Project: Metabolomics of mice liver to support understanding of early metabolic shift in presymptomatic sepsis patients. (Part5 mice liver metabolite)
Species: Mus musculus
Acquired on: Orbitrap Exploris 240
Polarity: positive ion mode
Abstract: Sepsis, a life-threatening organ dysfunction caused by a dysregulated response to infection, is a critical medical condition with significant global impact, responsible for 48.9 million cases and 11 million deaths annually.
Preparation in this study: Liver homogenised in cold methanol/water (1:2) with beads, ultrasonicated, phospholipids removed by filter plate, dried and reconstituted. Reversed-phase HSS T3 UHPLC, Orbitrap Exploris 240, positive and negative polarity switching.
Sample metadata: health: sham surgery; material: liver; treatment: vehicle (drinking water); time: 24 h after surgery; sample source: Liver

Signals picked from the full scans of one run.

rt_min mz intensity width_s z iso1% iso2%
7.19 824.442 6.1e5 3 - - -
7.19 843.222 5.8e5 3 - - -
7.19 659.757 5.6e5 3 - - -
7.19 802.129 5.3e5 3 - - -
7.19 672.985 5.2e5 3 - - -
7.19 824.693 5.1e5 5 - - -
7.19 701.652 5.0e5 3 - - -
7.19 732.839 5.0e5 4 - - -
7.19 726.802 4.7e5 3 - - -
7.19 789.986 4.0e5 3 - - -
7.19 921.354 3.2e5 3 - - -
7.19 810.917 3.0e5 3 - - -
7.19 801.966 2.9e5 3 - - -
7.19 838.462 2.2e5 4 - - -
7.20 629.365 9.1e5 3 - - -
7.20 857.986 7.5e5 3 - - -
7.20 686.591 6.5e5 3 - - -
7.20 808.946 6.1e5 6 3 89 -
7.20 97.076 6.0e5 94 - - -
7.20 858.237 5.3e5 3 - - -
7.20 686.992 4.6e5 3 - - -
7.20 847.601 3.8e5 3 - - -
7.20 304.894 1.8e5 9 - - -
7.21 830.252 5.1e5 5 - - -
7.21 273.167 3.8e5 5 - - -
7.21 749.425 3.3e5 3 3 117 -
7.21 117.091 3.1e5 5 - - -
7.21 781.442 2.8e5 3 - - -
7.21 809.782 2.3e5 6 - - -
7.23 809.110 8.5e5 4 - - -
7.23 839.819 8.0e5 3 3 77 -
7.23 673.369 6.6e5 3 3 120 -
7.23 809.445 6.1e5 3 - - -
7.23 817.134 4.9e5 3 3 189 -
7.23 825.464 4.5e5 3 - - -
7.23 825.208 4.2e5 5 2 74 -
7.23 211.133 2.1e5 5 - - -
7.23 207.159 2.1e5 3 - - -
7.24 827.811 1.9e6 3 3 138 -
7.24 709.840 1.7e6 3 - - -
